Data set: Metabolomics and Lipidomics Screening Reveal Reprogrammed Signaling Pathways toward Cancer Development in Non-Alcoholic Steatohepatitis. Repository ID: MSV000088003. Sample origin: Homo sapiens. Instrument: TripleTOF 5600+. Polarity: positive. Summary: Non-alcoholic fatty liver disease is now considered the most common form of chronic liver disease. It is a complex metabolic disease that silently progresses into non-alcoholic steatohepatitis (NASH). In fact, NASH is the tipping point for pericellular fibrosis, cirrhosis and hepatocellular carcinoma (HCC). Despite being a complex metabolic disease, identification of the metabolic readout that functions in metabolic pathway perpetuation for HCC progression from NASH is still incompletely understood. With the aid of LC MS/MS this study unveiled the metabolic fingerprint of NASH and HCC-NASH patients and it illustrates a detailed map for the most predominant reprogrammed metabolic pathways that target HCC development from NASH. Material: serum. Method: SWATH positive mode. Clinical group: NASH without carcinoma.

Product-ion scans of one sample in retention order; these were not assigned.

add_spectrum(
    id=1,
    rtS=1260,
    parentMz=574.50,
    msms=[(104.1050, 19), (184.0735, 52), (503.2576, 21), (550.6240, 100), (551.3826, 28), (551.6287, 47), (552.3986, 46), (553.4138, 24), (556.4338, 28), (562.3243, 97), (562.4232, 67), (563.3253, 35), (563.4259, 34), (564.3962, 25), (567.3422, 20), (569.4366, 72), (570.4413, 48), (571.4484, 31)]
)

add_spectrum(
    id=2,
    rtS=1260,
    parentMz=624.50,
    msms=[(184.0735, 18), (221.0845, 7), (355.0699, 32), (355.1425, 9), (356.0737, 10), (606.4474, 100), (607.2431, 10), (607.4518, 41), (608.4593, 8), (609.4517, 14), (610.1838, 39), (611.1861, 31), (612.1788, 19), (613.1876, 10), (614.4923, 9), (615.4734, 8), (618.3913, 10), (619.3949, 7)]
)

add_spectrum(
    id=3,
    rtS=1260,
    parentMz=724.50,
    msms=[(184.0738, 100), (185.0776, 10), (355.1460, 4), (503.3096, 6), (682.4479, 8), (701.4224, 6), (701.5657, 5), (702.5374, 32), (703.5733, 77), (704.5764, 38), (705.5678, 15), (706.5497, 9), (707.5105, 7), (711.4548, 4), (715.5794, 5), (717.5819, 5), (718.5746, 7), (719.5753, 7)]
)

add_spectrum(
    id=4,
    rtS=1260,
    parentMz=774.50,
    msms=[(184.0735, 58), (185.0761, 9), (739.4651, 6), (754.5363, 7), (755.5374, 5), (756.5525, 43), (757.5583, 23), (758.5714, 24), (759.5747, 13), (760.5871, 100), (761.5901, 50), (762.5908, 15), (764.5412, 5), (767.5200, 22), (768.5719, 23), (769.5706, 15), (770.5671, 10), (772.5714, 10)]
)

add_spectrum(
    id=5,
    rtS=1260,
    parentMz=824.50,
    msms=[(184.0728, 32), (785.4512, 7), (800.5389, 4), (802.5323, 5), (804.5491, 6), (805.5576, 5), (806.5664, 100), (807.5708, 54), (808.5730, 24), (809.5765, 8), (810.5981, 34), (811.6038, 21), (812.6067, 14), (813.6187, 5), (818.5041, 9), (820.5256, 16), (821.5275, 6), (822.5281, 10)]
)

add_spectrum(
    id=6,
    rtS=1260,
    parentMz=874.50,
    msms=[(599.5043, 100), (600.4986, 47), (798.5318, 29), (850.5739, 56), (851.5721, 72), (853.5835, 26), (855.5481, 50), (856.5563, 65), (857.5543, 26), (858.5500, 32), (859.5248, 45), (860.5181, 29), (864.5292, 22), (868.5398, 33), (869.5391, 31), (870.5317, 40), (871.5455, 27), (872.5537, 56)]
)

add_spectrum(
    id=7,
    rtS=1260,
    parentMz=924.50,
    msms=[(625.5229, 70), (627.5366, 100), (628.5374, 40), (796.3245, 44), (844.5404, 41), (887.5659, 55), (902.4983, 38), (904.4947, 49), (904.5769, 40), (906.2531, 41), (907.5211, 49), (908.2769, 55), (908.5208, 58), (909.5384, 45), (915.4105, 43), (919.4808, 40), (920.4795, 39), (921.4692, 42)]
)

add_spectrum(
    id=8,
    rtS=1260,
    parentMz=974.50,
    msms=[(696.3649, 45), (798.5493, 64), (824.3007, 59), (844.5405, 76), (902.2245, 51), (951.4528, 55), (952.3768, 53), (956.4361, 51), (957.5307, 46), (958.1572, 100), (960.1521, 93), (960.4477, 55), (960.6015, 57), (963.4836, 58), (964.7015, 53), (965.7364, 51), (966.6793, 57), (972.1461, 47)]
)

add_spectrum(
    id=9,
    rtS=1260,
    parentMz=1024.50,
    msms=[(393.2336, 32), (768.5515, 31), (798.5320, 100), (942.2061, 38), (1002.3369, 26), (1002.6628, 39), (1005.4282, 31), (1005.5894, 33), (1006.4743, 31), (1007.4542, 61), (1011.3836, 62), (1011.5543, 33), (1011.6851, 33), (1014.7086, 35), (1017.6044, 35), (1020.5713, 27), (1021.4087, 35), (1022.6955, 40)]
)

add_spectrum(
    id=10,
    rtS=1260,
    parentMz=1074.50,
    msms=[(562.3121, 47), (767.5369, 75), (798.5209, 50), (799.5369, 76), (824.5098, 51), (844.5437, 100), (845.5444, 48), (922.1999, 63), (924.2123, 50), (946.2070, 58), (1051.5343, 54), (1052.7803, 71), (1058.8286, 41), (1059.6934, 54), (1060.6716, 47), (1066.5807, 41), (1068.6647, 61), (1070.6523, 41)]
)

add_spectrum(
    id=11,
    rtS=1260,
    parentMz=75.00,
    msms=[(53.0015, 19), (53.0381, 6), (59.0001, 3), (59.0484, 100), (60.0513, 10), (60.0797, 5), (61.0267, 7), (65.0378, 3), (69.0424, 9), (70.0646, 3)]
)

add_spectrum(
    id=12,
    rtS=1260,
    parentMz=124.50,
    msms=[(58.0663, 50), (58.8893, 12), (59.0494, 100), (59.0738, 25), (60.0498, 10), (65.0397, 39), (70.0666, 10), (72.0815, 19), (73.0658, 19), (77.0402, 11), (79.0554, 10), (106.0682, 9), (108.0798, 12), (114.0915, 10), (118.0872, 95), (121.0330, 22), (121.0852, 10), (122.0955, 19)]
)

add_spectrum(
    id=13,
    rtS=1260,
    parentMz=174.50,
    msms=[(57.0708, 12), (65.0398, 9), (73.0661, 11), (102.0919, 11), (105.0694, 8), (112.8979, 10), (117.0922, 8), (121.0305, 8), (135.0444, 16), (135.1055, 11), (149.0245, 40), (158.0970, 19), (158.1552, 100), (159.1559, 9), (161.1180, 8), (162.1161, 11), (163.1180, 9), (172.1104, 13)]
)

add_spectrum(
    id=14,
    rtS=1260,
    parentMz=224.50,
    msms=[(91.0532, 13), (114.8946, 13), (121.0283, 21), (131.0893, 13), (145.1020, 15), (149.0236, 100), (150.0248, 15), (159.0648, 25), (173.0897, 15), (177.0565, 23), (177.1294, 13), (193.1562, 13), (205.1578, 76), (206.1740, 17), (217.1059, 23), (218.0944, 13), (219.1730, 23), (220.1804, 33)]
)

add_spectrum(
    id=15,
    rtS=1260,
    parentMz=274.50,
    msms=[(57.0706, 3), (121.0278, 3), (149.0233, 100), (150.0264, 11), (205.0865, 7), (254.2485, 4), (256.2989, 6), (270.2830, 4)]
)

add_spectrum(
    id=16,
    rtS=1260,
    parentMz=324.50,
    msms=[(112.8939, 51), (117.0680, 31), (119.0842, 31), (131.0839, 48), (133.0993, 44), (145.1007, 34), (147.0776, 37), (151.0959, 30), (159.1156, 62), (173.1304, 38), (187.1441, 30), (197.1305, 30), (253.2152, 63), (285.2310, 56), (293.2280, 33), (304.2997, 49), (311.2333, 100), (317.2431, 49)]
)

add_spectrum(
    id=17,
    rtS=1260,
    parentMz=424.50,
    msms=[(129.0183, 5), (135.1169, 4), (161.0957, 4), (185.0814, 5), (259.1550, 3), (277.2186, 16), (367.3007, 8), (387.3126, 6), (395.2943, 8), (396.2961, 3), (405.3280, 3), (411.2888, 5), (413.3058, 100), (414.3108, 46), (415.3088, 12), (421.3553, 3)]
)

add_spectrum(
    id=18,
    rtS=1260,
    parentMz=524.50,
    msms=[(104.1060, 27), (147.0631, 20), (149.0590, 25), (184.0731, 96), (281.0500, 100), (282.0501, 52), (419.3516, 29), (475.4069, 28), (476.4194, 21), (503.1020, 31), (503.3285, 43), (506.3560, 24), (507.3070, 19), (510.3932, 40), (519.1439, 33), (520.3436, 20), (522.3690, 35), (522.6027, 25)]
)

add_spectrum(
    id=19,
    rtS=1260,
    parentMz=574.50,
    msms=[(184.0724, 48), (550.6304, 100), (551.6323, 49), (552.4052, 36), (552.6368, 22), (553.2672, 18), (553.4208, 28), (554.4176, 18), (561.3866, 34), (562.3250, 74), (562.4159, 54), (563.3353, 29), (563.4260, 32), (564.3349, 19), (564.4122, 22), (569.4305, 55), (570.4600, 39), (571.4405, 26)]
)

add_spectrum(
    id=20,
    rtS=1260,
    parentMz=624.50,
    msms=[(184.0745, 21), (221.0841, 10), (355.0717, 24), (356.0735, 11), (602.4210, 14), (606.4529, 100), (607.4565, 53), (608.4578, 14), (609.4589, 18), (610.1858, 49), (611.1876, 30), (611.3638, 10), (612.1864, 25), (613.1802, 11), (614.4858, 20), (615.4858, 13), (618.3934, 12), (619.3938, 10)]
)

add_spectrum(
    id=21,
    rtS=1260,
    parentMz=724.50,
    msms=[(184.0744, 100), (185.0777, 8), (355.1435, 5), (503.3068, 7), (547.3348, 6), (682.4557, 6), (683.4634, 5), (701.5616, 8), (702.5419, 37), (703.5743, 77), (704.5807, 35), (705.5767, 12), (706.5351, 7), (707.5185, 4), (715.5742, 4), (717.5906, 8), (718.5787, 8), (719.5693, 7)]
)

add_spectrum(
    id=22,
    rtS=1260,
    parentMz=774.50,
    msms=[(184.0736, 61), (185.0774, 8), (739.4691, 7), (751.5706, 6), (754.5419, 8), (756.5559, 40), (757.5515, 20), (758.5715, 20), (759.5674, 14), (760.5859, 100), (761.5899, 50), (762.5958, 16), (766.5662, 8), (767.5237, 20), (768.5806, 20), (769.5703, 14), (770.5792, 8), (772.5564, 9)]
)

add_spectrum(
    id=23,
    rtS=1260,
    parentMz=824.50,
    msms=[(184.0739, 33), (785.4560, 7), (800.5475, 6), (802.5460, 6), (804.5491, 8), (806.5692, 100), (807.5745, 57), (808.5830, 26), (809.5787, 8), (810.6044, 31), (811.6083, 22), (812.6109, 13), (813.6176, 7), (818.5016, 11), (819.5141, 7), (820.5275, 14), (821.5266, 8), (822.5488, 13)]
)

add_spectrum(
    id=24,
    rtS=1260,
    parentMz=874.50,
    msms=[(599.5076, 100), (600.5089, 64), (669.4596, 25), (678.4172, 22), (780.2665, 21), (798.5303, 25), (850.5718, 92), (851.5637, 46), (854.5649, 34), (855.5605, 58), (856.5623, 43), (857.5692, 36), (858.5881, 29), (859.5377, 33), (870.5294, 29), (870.5783, 23), (871.5664, 34), (872.5443, 46)]
)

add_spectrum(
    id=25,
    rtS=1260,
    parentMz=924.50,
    msms=[(626.5283, 39), (627.5344, 100), (628.5419, 53), (660.4299, 43), (694.3945, 40), (752.3384, 42), (794.3271, 42), (798.5392, 43), (870.2637, 37), (901.3715, 39), (902.5748, 40), (903.4733, 40), (903.6609, 44), (905.5885, 38), (908.5400, 46), (917.5197, 39), (919.4958, 41), (924.4905, 45)]
)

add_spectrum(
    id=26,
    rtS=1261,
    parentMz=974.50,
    msms=[(741.5358, 54), (798.5507, 58), (810.2867, 46), (842.2397, 49), (844.5355, 84), (900.2089, 50), (942.2039, 51), (951.5280, 75), (951.7826, 50), (954.7185, 52), (955.5599, 47), (958.1470, 90), (959.4113, 52), (960.1588, 61), (962.5042, 47), (963.4640, 57), (964.7091, 100), (966.7356, 55)]
)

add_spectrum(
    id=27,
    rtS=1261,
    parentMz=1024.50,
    msms=[(664.4103, 41), (741.5286, 45), (794.5015, 44), (799.5483, 42), (844.5411, 61), (926.1896, 40), (928.2125, 42), (978.1157, 49), (980.1193, 49), (1002.7145, 52), (1003.2397, 61), (1005.0387, 44), (1006.3640, 44), (1007.5079, 58), (1007.7072, 100), (1008.3604, 53), (1015.6075, 44), (1017.6472, 61)]
)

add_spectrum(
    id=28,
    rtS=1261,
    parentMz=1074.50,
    msms=[(741.5224, 63), (798.5388, 100), (818.4881, 80), (824.5502, 69), (844.5273, 100), (942.2039, 74), (974.1246, 56), (976.1379, 56), (1051.3403, 95), (1055.3065, 53), (1055.4943, 69), (1055.7285, 49), (1067.3113, 59), (1067.6156, 82), (1067.7478, 50), (1068.6075, 76), (1069.3457, 52), (1072.7559, 46)]
)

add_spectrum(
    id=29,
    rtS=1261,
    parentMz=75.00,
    msms=[(53.0013, 17), (55.0542, 4), (58.0641, 4), (59.0478, 100), (60.0499, 13), (61.0281, 10), (65.0373, 3), (69.0430, 19)]
)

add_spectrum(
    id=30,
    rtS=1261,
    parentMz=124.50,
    msms=[(58.0655, 32), (59.0499, 100), (59.0722, 21), (61.0289, 13), (65.0398, 34), (72.0824, 11), (73.0657, 14), (77.0390, 16), (91.0536, 16), (93.0612, 13), (103.0534, 18), (106.0663, 13), (108.0821, 12), (109.0129, 18), (114.0938, 13), (118.0868, 91), (121.0305, 19), (122.0980, 17)]
)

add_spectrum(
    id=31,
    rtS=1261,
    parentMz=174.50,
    msms=[(77.0379, 8), (89.0578, 9), (91.0551, 9), (102.0916, 14), (128.0646, 10), (133.0678, 11), (135.0436, 13), (135.0876, 10), (149.0251, 47), (150.0269, 8), (151.1144, 8), (157.0859, 9), (158.1028, 15), (158.1555, 100), (159.1589, 10), (162.1188, 10), (170.0939, 11), (171.0986, 9)]
)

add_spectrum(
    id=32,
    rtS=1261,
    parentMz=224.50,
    msms=[(77.0387, 16), (91.0555, 15), (112.8942, 16), (129.0719, 13), (140.9993, 24), (145.1028, 19), (149.0237, 100), (155.0730, 15), (159.0658, 21), (175.1489, 14), (195.1328, 14), (205.1577, 76), (206.1652, 21), (208.1746, 14), (214.0886, 15), (217.1082, 17), (219.1745, 22), (220.1857, 24)]
)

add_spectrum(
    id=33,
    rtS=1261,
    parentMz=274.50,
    msms=[(57.0706, 3), (121.0292, 4), (149.0244, 100), (150.0264, 10), (205.0883, 7), (254.2513, 3), (256.3016, 6), (270.2818, 3)]
)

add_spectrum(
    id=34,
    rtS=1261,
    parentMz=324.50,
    msms=[(91.0532, 39), (95.0838, 37), (119.0844, 32), (121.1007, 32), (131.0818, 64), (133.0976, 68), (135.1158, 37), (145.1009, 64), (147.0804, 46), (151.0965, 36), (159.1145, 58), (173.1318, 36), (253.2145, 63), (304.2992, 61), (311.2354, 100), (312.2389, 39), (317.1184, 43), (317.2455, 45)]
)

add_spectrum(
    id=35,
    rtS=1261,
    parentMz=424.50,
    msms=[(129.0186, 4), (135.1176, 4), (175.1139, 3), (185.0814, 5), (277.2182, 14), (278.2195, 3), (313.2718, 3), (367.3005, 9), (387.3107, 5), (395.2965, 8), (401.2605, 4), (411.2897, 3), (413.3053, 100), (414.3100, 43), (415.3089, 12)]
)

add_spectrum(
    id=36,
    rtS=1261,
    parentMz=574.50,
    msms=[(104.1080, 18), (184.0751, 46), (550.6295, 100), (551.6329, 44), (552.4011, 47), (553.4170, 27), (554.4169, 17), (560.3740, 24), (562.3293, 94), (562.4233, 62), (563.3397, 24), (563.4256, 33), (564.4175, 32), (565.4315, 19), (567.3422, 19), (569.4380, 47), (570.4506, 30), (571.4429, 18)]
)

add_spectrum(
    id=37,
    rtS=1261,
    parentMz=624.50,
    msms=[(184.0758, 22), (355.0729, 31), (356.0734, 14), (588.4420, 11), (600.4912, 11), (606.4499, 100), (607.4561, 47), (608.4485, 12), (609.4553, 19), (610.1860, 40), (611.1841, 27), (612.1772, 20), (613.1872, 12), (614.4888, 28), (615.4925, 10), (618.3964, 11), (619.4241, 11), (621.4115, 10)]
)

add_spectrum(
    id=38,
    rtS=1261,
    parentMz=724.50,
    msms=[(184.0721, 100), (185.0745, 13), (503.3030, 7), (547.3328, 6), (682.4483, 8), (701.3976, 6), (701.5536, 10), (702.5342, 39), (703.5674, 77), (704.5691, 40), (705.5697, 13), (706.5421, 9), (707.5020, 5), (715.5747, 6), (716.5667, 5), (717.5721, 8), (718.5690, 7), (719.5568, 11)]
)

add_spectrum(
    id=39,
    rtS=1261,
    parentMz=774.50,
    msms=[(184.0736, 58), (185.0776, 8), (739.4702, 6), (751.5692, 7), (754.5350, 6), (755.5294, 5), (756.5553, 41), (757.5550, 20), (758.5682, 24), (759.5734, 15), (760.5856, 100), (761.5898, 55), (762.5916, 14), (767.5417, 19), (768.5635, 24), (769.5596, 15), (770.5790, 8), (772.5770, 8)]
)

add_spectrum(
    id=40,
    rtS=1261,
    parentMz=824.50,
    msms=[(184.0742, 34), (785.4521, 8), (800.5415, 5), (802.5304, 5), (804.5579, 7), (806.5679, 100), (807.5724, 60), (808.5795, 25), (809.5753, 10), (810.5994, 37), (811.6038, 22), (812.6083, 14), (813.6124, 6), (818.5060, 10), (819.5247, 6), (820.5310, 15), (821.5231, 10), (822.5419, 13)]
)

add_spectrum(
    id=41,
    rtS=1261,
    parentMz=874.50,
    msms=[(599.5062, 100), (600.5014, 40), (627.5361, 25), (798.5391, 30), (850.5660, 44), (851.5563, 52), (852.5516, 25), (854.5588, 32), (855.5600, 49), (856.4789, 28), (856.5648, 34), (857.5582, 23), (858.5735, 30), (864.5758, 31), (868.5466, 35), (870.5529, 30), (871.5382, 23), (872.5569, 83)]
)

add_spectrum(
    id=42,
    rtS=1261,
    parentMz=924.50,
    msms=[(627.5233, 72), (664.4153, 59), (694.3714, 51), (844.5124, 68), (845.5410, 57), (902.4844, 48), (902.5481, 50), (904.4877, 67), (905.4882, 51), (906.2460, 57), (909.5519, 55), (910.5401, 100), (912.5064, 57), (913.5616, 48), (919.4595, 97), (920.4388, 59), (921.5008, 97), (921.9922, 54)]
)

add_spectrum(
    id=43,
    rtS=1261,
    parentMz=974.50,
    msms=[(393.2393, 45), (798.5359, 100), (844.5226, 72), (845.5372, 48), (914.1980, 63), (953.4768, 47), (956.1808, 38), (957.5648, 47), (960.1685, 39), (960.6096, 43), (961.5580, 45), (962.1082, 37), (962.1815, 34), (963.1511, 41), (963.4677, 64), (964.4921, 37), (968.6580, 43), (971.3718, 34)]
)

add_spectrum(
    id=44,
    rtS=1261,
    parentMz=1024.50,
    msms=[(355.1432, 55), (393.2427, 62), (820.5423, 51), (844.5131, 58), (848.5598, 75), (890.2321, 46), (958.1745, 62), (1001.5898, 53), (1011.4016, 54), (1011.6155, 75), (1012.6056, 54), (1013.5585, 71), (1015.7050, 78), (1017.6553, 64), (1018.6221, 71), (1019.5334, 64), (1021.3982, 78), (1022.4890, 100)]
)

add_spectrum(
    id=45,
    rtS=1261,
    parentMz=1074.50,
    msms=[(711.4755, 52), (796.5118, 55), (798.5482, 94), (824.5475, 49), (845.5160, 43), (908.2297, 66), (918.4838, 67), (924.2329, 52), (940.1611, 53), (1051.6346, 44), (1054.2975, 56), (1057.3903, 100), (1066.6882, 64), (1067.6597, 85), (1068.6797, 56), (1069.7153, 61), (1071.7432, 48), (1072.6910, 80)]
)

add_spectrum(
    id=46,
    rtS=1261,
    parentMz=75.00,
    msms=[(53.0016, 12), (53.0394, 6), (59.0497, 100), (60.0507, 6), (61.0358, 9), (69.0451, 9)]
)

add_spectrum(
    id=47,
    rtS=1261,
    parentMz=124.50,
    msms=[(58.0653, 86), (59.0496, 100), (59.0724, 19), (60.0512, 9), (65.0390, 53), (72.0807, 11), (73.0670, 20), (77.0369, 13), (79.0520, 13), (91.0533, 16), (100.0754, 10), (106.0682, 9), (109.0102, 10), (109.0882, 12), (114.0932, 12), (118.0862, 78), (121.0273, 18), (122.0976, 22)]
)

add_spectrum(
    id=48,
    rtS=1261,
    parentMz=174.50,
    msms=[(57.0694, 16), (73.0642, 14), (102.0889, 15), (105.0672, 12), (112.8947, 12), (115.0539, 10), (128.0602, 10), (130.0655, 10), (133.0648, 11), (135.0415, 21), (149.0223, 45), (158.0983, 16), (158.1527, 100), (159.1569, 17), (162.1211, 15), (163.0392, 28), (170.0936, 18), (171.1009, 10)]
)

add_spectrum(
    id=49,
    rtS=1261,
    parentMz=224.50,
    msms=[(69.0680, 11), (77.0380, 15), (91.0535, 11), (112.8940, 13), (121.0244, 10), (135.1140, 11), (140.9993, 14), (147.1124, 11), (149.0221, 100), (159.0627, 25), (177.0552, 14), (203.1383, 13), (205.1591, 58), (206.1650, 18), (207.1087, 13), (217.1075, 18), (219.1759, 17), (220.1801, 29)]
)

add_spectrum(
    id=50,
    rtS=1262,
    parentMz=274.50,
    msms=[(57.0703, 3), (121.0286, 5), (149.0242, 100), (150.0284, 14), (205.0875, 6), (256.2999, 4), (270.2834, 5)]
)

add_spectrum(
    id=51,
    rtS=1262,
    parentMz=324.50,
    msms=[(112.8962, 33), (117.0708, 37), (119.0868, 31), (129.0709, 25), (131.0855, 56), (133.1018, 50), (145.1020, 40), (147.0819, 25), (159.1190, 45), (173.1330, 36), (201.1616, 25), (253.2191, 37), (277.2195, 30), (285.2367, 32), (304.2997, 44), (311.2386, 100), (317.1175, 27), (317.2510, 35)]
)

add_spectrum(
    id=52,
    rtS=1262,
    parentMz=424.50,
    msms=[(129.0175, 5), (135.1160, 4), (161.0947, 3), (185.0822, 5), (259.1523, 3), (277.2165, 14), (278.2192, 3), (313.2782, 4), (329.1562, 4), (367.2953, 10), (387.3100, 6), (395.2920, 8), (396.2953, 3), (411.2878, 3), (413.3052, 100), (414.3098, 41), (415.3097, 13), (421.3546, 3)]
)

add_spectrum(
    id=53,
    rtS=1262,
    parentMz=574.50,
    msms=[(184.0730, 40), (503.2547, 19), (550.3795, 16), (550.6241, 100), (551.3924, 18), (551.6262, 41), (552.4008, 35), (553.4202, 23), (556.4279, 17), (560.3125, 17), (562.3320, 97), (562.4176, 37), (563.3296, 31), (563.4498, 24), (564.4155, 20), (569.4290, 67), (570.4484, 38), (571.4404, 21)]
)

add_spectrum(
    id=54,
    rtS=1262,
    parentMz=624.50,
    msms=[(184.0742, 20), (221.0854, 9), (355.0702, 29), (355.1418, 11), (415.2586, 11), (606.4492, 100), (607.2335, 10), (607.4523, 42), (609.4509, 17), (610.1826, 45), (611.1857, 29), (611.3680, 10), (612.1814, 28), (613.3343, 9), (614.4825, 30), (615.4811, 14), (619.4103, 9), (621.4036, 11)]
)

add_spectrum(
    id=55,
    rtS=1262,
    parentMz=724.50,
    msms=[(184.0734, 100), (185.0763, 12), (355.1452, 7), (503.3113, 6), (547.3400, 5), (682.4538, 7), (701.5556, 9), (702.5413, 35), (703.3984, 5), (703.5762, 77), (704.5773, 42), (705.5807, 17), (706.5419, 5), (715.5605, 6), (717.5843, 10), (718.5759, 7), (719.5677, 7), (720.5801, 5)]
)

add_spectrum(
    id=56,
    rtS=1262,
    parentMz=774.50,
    msms=[(184.0738, 57), (185.0762, 8), (739.4649, 8), (751.5684, 7), (754.5483, 6), (755.5383, 6), (756.5520, 41), (757.5623, 21), (758.5689, 24), (759.5757, 12), (760.5862, 100), (761.5911, 48), (762.5876, 16), (767.5368, 23), (768.5790, 22), (769.5678, 12), (770.5743, 13), (772.5641, 12)]
)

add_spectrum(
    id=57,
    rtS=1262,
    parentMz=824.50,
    msms=[(184.0744, 33), (785.4531, 9), (786.4550, 5), (800.5543, 7), (802.5358, 8), (804.5453, 8), (805.5734, 5), (806.5720, 100), (807.5745, 52), (808.5800, 26), (809.5832, 8), (810.6040, 37), (811.6127, 20), (812.6169, 15), (818.5087, 11), (820.5270, 16), (821.5301, 7), (822.5418, 12)]
)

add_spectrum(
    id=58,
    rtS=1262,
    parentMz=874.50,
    msms=[(599.5011, 100), (600.5073, 37), (798.5367, 25), (799.5385, 21), (850.5604, 69), (851.5703, 36), (854.5652, 29), (855.5499, 41), (856.5576, 45), (859.5516, 23), (861.5671, 21), (864.5295, 23), (865.6404, 23), (866.5207, 25), (868.5214, 25), (870.5378, 30), (871.5344, 34), (872.5607, 65)]
)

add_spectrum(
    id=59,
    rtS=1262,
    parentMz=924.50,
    msms=[(625.5190, 33), (626.5106, 31), (627.5283, 100), (628.5432, 36), (736.3643, 31), (844.5389, 29), (845.5274, 31), (902.4565, 32), (902.5656, 46), (903.4742, 44), (904.5711, 49), (911.5405, 33), (918.4668, 39), (921.4739, 31), (921.9932, 27), (922.5158, 30), (922.6553, 35), (924.5125, 34)]
)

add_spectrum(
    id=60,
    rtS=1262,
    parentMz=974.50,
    msms=[(562.3300, 55), (690.3735, 35), (767.5524, 42), (824.5733, 47), (844.5353, 41), (845.5317, 42), (928.2173, 39), (952.1863, 40), (956.1619, 37), (960.1309, 59), (961.4857, 41), (962.1199, 49), (962.6514, 64), (963.5029, 38), (964.4634, 43), (964.7134, 100), (967.6901, 45), (970.4744, 42)]
)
